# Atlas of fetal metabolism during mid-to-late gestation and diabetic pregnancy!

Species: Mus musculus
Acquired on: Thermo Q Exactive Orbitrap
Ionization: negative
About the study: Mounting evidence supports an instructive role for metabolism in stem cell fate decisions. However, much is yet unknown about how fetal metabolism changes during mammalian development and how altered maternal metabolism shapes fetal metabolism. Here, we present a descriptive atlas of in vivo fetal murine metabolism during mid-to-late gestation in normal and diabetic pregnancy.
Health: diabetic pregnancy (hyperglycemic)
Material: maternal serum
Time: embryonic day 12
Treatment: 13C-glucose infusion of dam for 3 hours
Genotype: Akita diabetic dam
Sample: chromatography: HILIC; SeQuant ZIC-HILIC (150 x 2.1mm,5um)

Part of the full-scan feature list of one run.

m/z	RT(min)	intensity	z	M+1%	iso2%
189.056	4.43	1.8e5	1	17	51
270.974	4.43	1.7e5	-	-	-
236.084	4.43	9.5e4	-	-	-
287.988	4.43	9.0e4	-	-	-
164.034	4.43	8.2e4	-	-	-
291.995	4.43	7.6e4	-	-	-
337.074	4.43	7.0e4	-	-	-
192.032	4.43	6.2e4	-	-	-
192.066	4.43	6.1e4	-	-	-
188.059	4.43	5.0e4	-	-	-
185.055	4.43	4.8e4	-	-	-
103.053	4.43	4.6e4	-	-	-
269.978	4.43	4.4e4	-	-	-
366.961	4.43	4.2e4	-	-	-
273.984	4.43	4.1e4	-	-	-
226.107	4.43	3.8e4	-	-	-
142.085	4.43	3.7e4	-	-	-
232.923	4.43	3.5e4	-	-	-
223.038	4.43	3.2e4	-	-	-
241.101	4.43	3.2e4	-	-	-
310.128	4.43	3.1e4	-	-	-
211.007	4.43	2.8e4	-	-	-
137.026	4.43	2.7e4	-	-	-
137.985	4.43	2.0e4	-	-	-
358.053	4.43	1.9e4	-	-	-
129.999	4.43	1.8e4	-	-	-
226.082	4.48	2.0e5	-	-	-
130.068	4.48	1.6e5	-	-	-
92.036	4.48	1.0e5	-	-	-
130.092	4.48	9.4e4	-	-	-
130.090	4.48	8.5e4	-	-	-
74.023	4.48	8.4e4	-	-	-
219.076	4.48	7.9e4	-	-	-
159.028	4.48	7.0e4	-	-	-
78.994	4.48	7.0e4	-	-	-
130.124	4.48	7.0e4	-	-	-
181.016	4.48	6.1e4	-	-	-
118.049	4.48	5.9e4	-	-	-
343.062	4.48	5.9e4	-	-	-
162.021	4.48	5.4e4	-	-	-
381.201	4.48	3.8e4	-	-	-
130.094	4.48	3.8e4	-	-	-
145.012	4.48	3.6e4	-	-	-
173.956	4.48	3.5e4	-	-	-
166.060	4.48	3.1e4	-	-	-
344.133	4.48	3.0e4	-	-	-
94.969	4.48	3.0e4	-	-	-
174.953	4.48	2.8e4	-	-	-
376.171	4.48	2.8e4	-	-	-
161.080	4.48	2.7e4	-	-	-
167.064	4.48	2.6e4	-	-	-
160.948	4.48	2.3e4	-	-	-
260.128	4.48	2.1e4	-	-	-
169.085	4.48	2.0e4	-	-	-
169.097	4.53	5.5e5	1	9	-
172.956	4.53	3.9e5	-	-	-
170.995	4.53	2.3e5	-	-	-
130.069	4.53	2.1e5	-	-	-
243.122	4.53	1.9e5	1	12	-
202.107	4.53	1.9e5	-	-	-
147.028	4.53	1.8e5	-	-	-
304.051	4.53	1.8e5	-	-	-
207.076	4.53	8.5e4	-	-	-
154.946	4.53	6.1e4	-	-	-
170.078	4.53	5.7e4	-	-	-
208.933	4.53	5.4e4	-	-	-
226.074	4.53	5.1e4	-	-	-
193.070	4.53	4.8e4	-	-	-
174.076	4.53	4.8e4	-	-	-
130.106	4.53	3.9e4	-	-	-
242.102	4.53	3.8e4	-	-	-
347.109	4.53	3.6e4	-	-	-
341.173	4.53	3.1e4	-	-	-
130.077	4.53	2.9e4	-	-	-
165.030	4.53	2.8e4	-	-	-
252.959	4.53	2.7e4	-	-	-
214.069	4.53	2.7e4	-	-	-
205.090	4.53	2.6e4	-	-	-
267.108	4.53	2.6e4	-	-	-
257.923	4.53	2.5e4	-	-	-
159.076	4.53	2.3e4	-	-	-
386.180	4.53	2.1e4	-	-	-
225.086	4.53	2.0e4	-	-	-
196.071	4.59	4.4e5	1	8	-
89.046	4.59	4.2e5	-	-	-
197.020	4.59	1.7e5	-	-	-
264.108	4.59	1.4e5	-	-	-
270.100	4.59	9.1e4	-	-	-
348.089	4.59	7.7e4	-	-	-
301.999	4.59	7.0e4	-	-	-
258.920	4.59	7.0e4	-	-	-
213.112	4.59	6.5e4	-	-	-
131.083	4.59	6.0e4	-	-	-
238.107	4.59	6.0e4	-	-	-
230.113	4.59	6.0e4	-	-	-
151.005	4.59	5.5e4	-	-	-
283.162	4.59	5.1e4	-	-	-
310.149	4.59	4.6e4	-	-	-
153.996	4.59	3.6e4	-	-	-
291.039	4.59	3.0e4	-	-	-
134.971	4.59	2.8e4	-	-	-
155.106	4.59	1.8e4	-	-	-
130.102	4.64	2.2e5	-	-	-
130.126	4.64	1.6e5	-	-	-
158.117	4.64	1.4e5	-	-	-
130.080	4.64	1.2e5	-	-	-
149.044	4.64	9.5e4	-	-	-
306.056	4.64	7.2e4	-	-	-
144.974	4.64	6.6e4	-	-	-
148.006	4.64	5.5e4	-	-	-
94.989	4.64	3.1e4	-	-	-
220.118	4.64	2.9e4	-	-	-
217.051	4.64	2.7e4	-	-	-
154.061	4.64	2.7e4	-	-	-
142.994	4.64	2.6e4	-	-	-
200.102	4.64	2.6e4	-	-	-
286.089	4.64	2.2e4	-	-	-
242.984	4.64	1.9e4	-	-	-
243.086	4.64	1.9e4	-	-	-
230.985	4.64	1.7e4	-	-	-
308.072	4.69	8.7e4	-	-	-
150.016	4.69	3.6e4	-	-	-
215.065	4.69	2.4e4	-	-	-
282.097	4.69	2.2e4	-	-	-
184.096	4.69	2.1e4	-	-	-
130.070	4.74	1.8e5	-	-	-
217.081	4.74	1.6e5	1	19	15
160.096	4.74	1.5e5	-	-	-
130.046	4.74	1.4e5	-	-	-
213.011	4.74	4.0e4	-	-	-
181.035	4.74	3.7e4	-	-	-
94.981	4.74	2.9e4	-	-	-
293.109	4.74	2.6e4	-	-	-
306.118	4.74	2.6e4	-	-	-
302.034	4.74	2.6e4	-	-	-
231.097	4.74	2.4e4	-	-	-
131.091	4.74	2.0e4	-	-	-
276.090	4.74	1.8e4	-	-	-
269.211	4.74	1.2e4	-	-	-
209.947	4.79	6.4e4	-	-	-
112.022	4.79	6.3e4	-	-	-
220.091	4.79	5.8e4	-	-	-
236.051	4.79	4.7e4	-	-	-
130.096	4.79	4.7e4	-	-	-
124.982	4.79	4.5e4	-	-	-
328.098	4.79	4.4e4	-	-	-
259.067	4.79	4.4e4	-	-	-
280.077	4.79	4.3e4	-	-	-
123.987	4.79	4.2e4	-	-	-
444.196	4.79	4.1e4	-	-	-
101.979	4.79	4.1e4	-	-	-
200.051	4.79	3.8e4	-	-	-
276.046	4.79	2.6e4	-	-	-
298.076	4.79	2.4e4	-	-	-
173.055	4.85	2.6e5	-	-	-
273.075	4.85	2.1e5	1	6	-
201.112	4.85	1.3e5	1	14	-
373.090	4.85	1.2e5	1	24	-
300.119	4.85	9.5e4	-	-	-
251.031	4.85	6.3e4	-	-	-
339.925	4.85	3.8e4	-	-	-
239.986	4.85	3.6e4	-	-	-
130.075	4.85	3.2e4	-	-	-
166.030	4.85	2.7e4	-	-	-
357.936	4.85	2.3e4	-	-	-
148.969	4.85	2.0e4	-	-	-
182.976	4.85	1.9e4	-	-	-
212.058	4.85	1.6e4	-	-	-
355.186	4.85	1.5e4	-	-	-
213.184	4.85	1.3e4	-	-	-
116.070	4.90	5.5e5	-	-	-
250.067	4.90	3.0e5	1	13	9
310.095	4.90	2.3e5	1	26	17
156.011	4.90	1.9e5	-	-	-
130.103	4.90	1.6e5	-	-	-
316.115	4.90	9.7e4	-	-	-
179.066	4.90	6.3e4	-	-	-
157.015	4.90	5.8e4	-	-	-
379.110	4.90	5.3e4	-	-	-
100.039	4.90	3.0e4	-	-	-
127.050	4.90	2.7e4	-	-	-
176.055	4.90	2.5e4	-	-	-
134.081	4.90	2.0e4	-	-	-
328.973	4.90	1.9e4	-	-	-
113.025	4.90	1.8e4	-	-	-
175.023	4.90	1.7e4	-	-	-
248.070	4.90	1.5e4	-	-	-
242.050	4.95	8.6e4	-	-	-
188.035	4.95	6.5e4	-	-	-
233.020	4.95	6.2e4	-	-	-
241.107	4.95	5.9e4	-	-	-
153.029	4.95	4.5e4	-	-	-
347.138	4.95	4.3e4	-	-	-
190.081	4.95	3.9e4	-	-	-
283.132	4.95	3.3e4	-	-	-
313.105	4.95	3.0e4	-	-	-
182.944	4.95	2.6e4	-	-	-
232.025	4.95	2.4e4	-	-	-
158.018	4.95	2.3e4	-	-	-
225.075	4.95	1.8e4	-	-	-
138.986	4.95	1.6e4	-	-	-
131.008	4.95	1.5e4	-	-	-
272.017	4.95	1.4e4	-	-	-
235.952	5.00	4.9e5	-	-	-
144.028	5.00	2.2e5	1	11	-
288.059	5.00	1.2e5	-	-	-
341.118	5.00	1.1e5	1	27	19
126.018	5.00	9.4e4	-	-	-
266.062	5.00	6.8e4	-	-	-
313.930	5.00	5.6e4	-	-	-
322.007	5.00	5.1e4	-	-	-
236.952	5.00	4.9e4	-	-	-
209.040	5.00	4.6e4	-	-	-
269.040	5.00	4.3e4	-	-	-
237.949	5.00	3.4e4	-	-	-
148.023	5.00	3.2e4	-	-	-
406.196	5.00	3.0e4	-	-	-
231.022	5.00	2.9e4	-	-	-
148.061	5.00	2.9e4	-	-	-
148.036	5.00	2.6e4	-	-	-
300.092	5.00	2.3e4	-	-	-
281.133	5.00	2.2e4	-	-	-
218.044	5.00	2.2e4	-	-	-
272.049	5.00	2.0e4	-	-	-
189.086	5.00	1.8e4	-	-	-
174.058	5.00	1.6e4	-	-	-
94.976	5.00	1.4e4	-	-	-
225.063	5.06	2.9e5	1	12	-
320.160	5.06	2.2e5	1	17	-
278.123	5.06	2.0e5	1	27	15
414.168	5.06	1.8e5	1	19	-
317.099	5.06	9.9e4	-	-	-
203.066	5.06	7.3e4	-	-	-
241.037	5.06	4.5e4	-	-	-
265.056	5.06	4.2e4	-	-	-
279.093	5.06	3.3e4	-	-	-
142.065	5.06	2.5e4	-	-	-
137.023	5.06	2.4e4	-	-	-
139.005	5.06	2.3e4	-	-	-
392.124	5.06	2.0e4	-	-	-
189.039	5.11	4.6e5	1	8	-
284.061	5.11	1.8e5	-	-	-
283.077	5.11	1.1e5	-	-	-
429.152	5.11	8.7e4	-	-	-
284.143	5.11	8.4e4	-	-	-
285.064	5.11	7.0e4	-	-	-
407.170	5.11	6.5e4	-	-	-
216.098	5.11	5.8e4	-	-	-
286.068	5.11	5.4e4	-	-	-
134.026	5.11	5.3e4	-	-	-
203.111	5.11	4.9e4	-	-	-
287.071	5.11	4.7e4	-	-	-
116.049	5.11	4.7e4	-	-	-
236.003	5.11	4.5e4	-	-	-
290.081	5.11	4.3e4	-	-	-
176.001	5.11	4.2e4	-	-	-
203.091	5.11	4.1e4	-	-	-
203.158	5.11	4.1e4	-	-	-
203.089	5.11	3.4e4	-	-	-
230.102	5.11	2.7e4	-	-	-
424.018	5.11	2.4e4	-	-	-
495.117	5.11	2.2e4	-	-	-
182.011	5.11	1.8e4	-	-	-
222.068	5.16	4.6e5	-	-	-
224.075	5.16	3.7e5	-	-	-
227.085	5.16	2.7e5	-	-	-
254.014	5.16	1.8e5	-	-	-
425.108	5.16	1.7e5	-	-	-
298.955	5.16	1.4e5	-	-	-
380.987	5.16	1.3e5	-	-	-
225.079	5.16	1.2e5	-	-	-
284.014	5.16	1.1e5	-	-	-
478.167	5.16	8.9e4	-	-	-
80.972	5.16	6.7e4	-	-	-
145.060	5.16	4.3e4	-	-	-
142.990	5.16	4.0e4	-	-	-
484.187	5.16	3.9e4	-	-	-
124.974	5.16	3.4e4	-	-	-
204.078	5.16	3.2e4	-	-	-
262.032	5.16	2.6e4	-	-	-
154.049	5.16	2.5e4	-	-	-
336.077	5.16	2.5e4	-	-	-
371.154	5.16	2.3e4	-	-	-
126.903	5.21	3.4e5	-	-	-
223.072	5.21	3.3e5	-	-	-
421.110	5.21	2.8e5	1	44	27
130.049	5.21	2.0e5	-	-	-
387.116	5.21	1.1e5	-	-	-
136.039	5.21	9.8e4	-	-	-
344.073	5.21	9.4e4	-	-	-
424.120	5.21	8.6e4	1	44	-
182.955	5.21	8.6e4	-	-	-
347.016	5.21	8.3e4	-	-	-
337.079	5.21	6.2e4	-	-	-
427.129	5.21	6.1e4	-	-	-
78.957	5.21	5.6e4	-	-	-
406.088	5.21	4.7e4	-	-	-
403.111	5.21	4.3e4	-	-	-
203.050	5.21	4.3e4	-	-	-
346.089	5.21	4.2e4	-	-	-
516.159	5.21	3.8e4	-	-	-
437.167	5.21	3.6e4	-	-	-
203.005	5.21	3.3e4	-	-	-
94.991	5.21	3.0e4	-	-	-
162.054	5.21	2.2e4	-	-	-
89.001	5.21	2.0e4	-	-	-
198.963	5.26	3.8e5	-	-	-
389.084	5.26	1.4e5	-	-	-
137.034	5.26	1.3e5	-	-	-
199.074	5.26	1.2e5	-	-	-
182.990	5.26	1.1e5	-	-	-
132.101	5.26	5.7e4	-	-	-
365.134	5.26	4.8e4	1	32	-
355.053	5.26	4.7e4	-	-	-
511.039	5.26	4.5e4	-	-	-
184.987	5.26	4.1e4	-	-	-
277.014	5.26	3.6e4	-	-	-
167.033	5.26	2.9e4	-	-	-
393.079	5.26	2.3e4	-	-	-
114.018	5.26	1.7e4	-	-	-
132.965	5.26	1.6e4	-	-	-
134.046	5.26	1.5e4	-	-	-
116.078	5.26	1.4e4	-	-	-
80.973	5.31	2.4e5	-	-	-
399.169	5.31	2.1e5	-	-	-
259.129	5.31	1.3e5	1	15	-
102.018	5.31	8.9e4	-	-	-
403.012	5.31	6.9e4	-	-	-
326.949	5.31	5.9e4	-	-	-
716.203	5.31	4.6e4	-	-	-
293.113	5.31	4.5e4	-	-	-
399.123	5.31	4.5e4	-	-	-
125.005	5.31	4.2e4	-	-	-
376.065	5.31	3.8e4	-	-	-
85.003	5.31	2.9e4	-	-	-
151.015	5.31	2.5e4	-	-	-
387.104	5.31	2.5e4	-	-	-
125.989	5.31	2.4e4	-	-	-
424.081	5.31	2.4e4	-	-	-
112.039	5.31	1.9e4	-	-	-
410.123	5.36	3.7e5	-	-	-
303.010	5.36	3.5e5	-	-	-
477.058	5.36	3.1e5	1	17	-
399.108	5.36	2.4e5	-	-	-
399.102	5.36	2.2e5	-	-	-
406.070	5.36	2.2e5	-	-	-
225.033	5.36	2.0e5	-	-	-
199.048	5.36	1.8e5	-	-	-
187.059	5.36	1.2e5	-	-	-
183.029	5.36	1.2e5	-	-	-
399.059	5.36	1.1e5	-	-	-
637.080	5.36	9.9e4	-	-	-
157.060	5.36	9.2e4	-	-	-
302.014	5.36	9.0e4	-	-	-
425.077	5.36	8.5e4	-	-	-
399.116	5.36	7.9e4	-	-	-
162.956	5.36	6.1e4	-	-	-
547.061	5.36	6.0e4	-	-	-
236.992	5.36	5.9e4	-	-	-
606.114	5.36	5.8e4	-	-	-
121.049	5.36	3.6e4	-	-	-
125.027	5.36	3.0e4	-	-	-
497.057	5.36	2.9e4	-	-	-
485.044	5.36	2.7e4	-	-	-
167.052	5.36	2.2e4	-	-	-
389.047	5.36	2.2e4	-	-	-
400.295	5.36	2.1e4	-	-	-
261.148	5.36	2.1e4	-	-	-
190.034	5.36	2.1e4	-	-	-
607.111	5.42	2.4e5	1	16	-
610.167	5.42	2.2e5	1	23	-
599.125	5.42	2.1e5	1	17	-
821.149	5.42	1.6e5	1	27	-
203.029	5.42	1.5e5	-	-	-
182.936	5.42	1.2e5	-	-	-
629.093	5.42	1.1e5	1	23	-
182.897	5.42	1.0e5	-	-	-
459.047	5.42	9.8e4	-	-	-
99.771	5.42	8.2e4	-	-	-
197.080	5.42	6.2e4	-	-	-
832.194	5.42	5.9e4	-	-	-
224.037	5.42	5.4e4	-	-	-
202.531	5.42	4.9e4	-	-	-
184.933	5.42	4.5e4	-	-	-
421.051	5.42	4.1e4	-	-	-
79.955	5.42	3.8e4	-	-	-
255.017	5.42	3.4e4	-	-	-
102.037	5.42	3.3e4	-	-	-
837.121	5.42	2.6e4	-	-	-
618.153	5.42	2.0e4	-	-	-
193.107	5.42	1.9e4	-	-	-
70.242	5.42	1.8e4	-	-	-
180.031	5.42	1.4e4	-	-	-
199.008	5.47	5.1e5	-	-	-
199.028	5.47	4.7e5	-	-	-
199.109	5.47	4.6e5	1	8	-
632.170	5.47	3.7e5	1	40	10
163.060	5.47	3.4e5	1	7	-
399.052	5.47	2.4e5	1	11	-
503.054	5.47	2.4e5	1	20	-
